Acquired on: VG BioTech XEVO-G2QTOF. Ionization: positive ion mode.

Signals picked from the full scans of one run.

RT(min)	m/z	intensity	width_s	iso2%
13.13	171.992	3.9e2	2	-
13.14	176.974	5.2e2	1	-
13.14	110.524	2.8e2	1	-
13.14	143.959	3.9e2	3	-
13.14	184.983	3.7e2	0	-
13.15	258.887	5.5e2	3	-
13.15	158.004	3.6e2	2	-
13.16	199.989	3.0e2	2	-
13.16	156.967	4.0e2	1	-
13.16	258.890	3.7e2	1	-
13.17	171.994	3.9e2	1	-
13.17	184.985	3.5e2	3	-
13.17	176.970	2.7e2	1	-
13.18	154.989	6.4e2	1	-
13.18	112.017	4.2e2	1	-
13.18	258.886	4.0e2	1	-
13.18	142.962	5.2e2	3	-
13.18	139.964	5.1e2	4	-
13.18	156.964	3.6e2	2	-
13.18	158.004	3.6e2	1	-
13.18	200.998	3.2e2	1	-
13.18	117.935	2.6e2	1	-
13.19	154.990	6.4e2	2	-
13.19	258.889	4.9e2	1	-
13.19	200.993	2.8e2	1	-
13.20	171.993	3.0e2	1	-
13.20	128.954	4.1e2	1	-
13.21	143.959	4.3e2	1	-
13.21	154.966	2.8e2	4	-
13.21	145.928	4.1e2	1	-
13.21	114.970	3.3e2	1	-
13.23	193.932	3.6e2	1	-
13.23	199.988	3.4e2	1	-
13.23	156.966	3.5e2	1	-
13.24	117.935	3.4e2	1	-
13.24	143.961	3.3e2	1	-
13.24	200.996	3.2e2	1	-
13.24	158.003	3.7e2	5	-
13.24	171.992	3.1e2	2	-
13.25	182.961	5.2e2	1	-
13.25	154.966	3.6e2	2	-
13.26	176.973	3.5e2	3	-
13.26	258.886	3.8e2	2	-
13.26	143.958	3.2e2	2	-
13.27	135.945	4.5e2	2	-
13.29	184.984	3.5e2	2	-
13.29	142.958	4.7e2	1	-
13.29	158.005	4.1e2	2	-
13.29	143.962	3.6e2	2	-
13.30	182.964	3.6e2	4	-
13.32	128.948	2.9e2	1	-
13.33	145.932	2.9e2	2	-
13.33	184.988	3.0e2	2	-
13.33	145.929	3.9e2	1	-
13.34	158.004	3.0e2	2	-
13.34	154.995	3.0e2	2	-
13.34	182.964	3.9e2	1	-
13.34	163.942	3.4e2	3	-
13.35	118.945	3.6e2	0	-
13.36	184.985	3.9e2	1	-
13.39	117.935	3.4e2	2	-
13.39	154.968	2.9e2	1	-
13.40	176.973	3.7e2	1	-
13.42	142.962	4.0e2	2	-
13.43	128.951	4.1e2	1	-
13.43	111.020	2.6e2	1	-
13.44	182.964	3.5e2	1	-
13.44	145.933	3.1e2	1	-
13.45	258.887	2.8e2	1	-
13.45	139.964	4.8e2	2	-
13.45	146.938	2.9e2	3	-
13.46	145.930	4.0e2	5	-
13.46	163.940	3.9e2	2	-
13.46	156.966	3.0e2	1	-
13.47	143.960	5.2e2	3	-
13.49	182.986	6.1e2	5	-
13.50	163.937	2.8e2	1	-
13.50	145.957	2.7e2	3	-
13.51	163.941	3.9e2	1	-
13.51	171.151	3.1e2	1	-
13.52	176.972	3.9e2	1	-
13.52	135.944	4.3e2	1	-
13.52	145.931	2.9e2	1	-
13.54	182.963	3.6e2	1	-
13.54	142.963	3.4e2	2	-
13.55	117.935	3.7e2	2	-
13.55	176.973	3.1e2	1	-
13.55	142.959	2.7e2	3	-
13.56	139.965	2.7e2	1	-
13.57	139.963	4.0e2	1	-
13.58	182.963	3.0e2	1	-
13.58	128.951	3.6e2	3	-
13.58	145.932	2.8e2	3	-
13.59	142.963	3.2e2	1	-
13.59	130.965	2.9e2	1	-
13.60	143.959	5.6e2	3	-
13.60	139.961	2.8e2	1	-
13.61	146.937	2.7e2	1	-
13.62	182.986	4.2e2	2	-
13.62	142.959	3.0e2	1	-
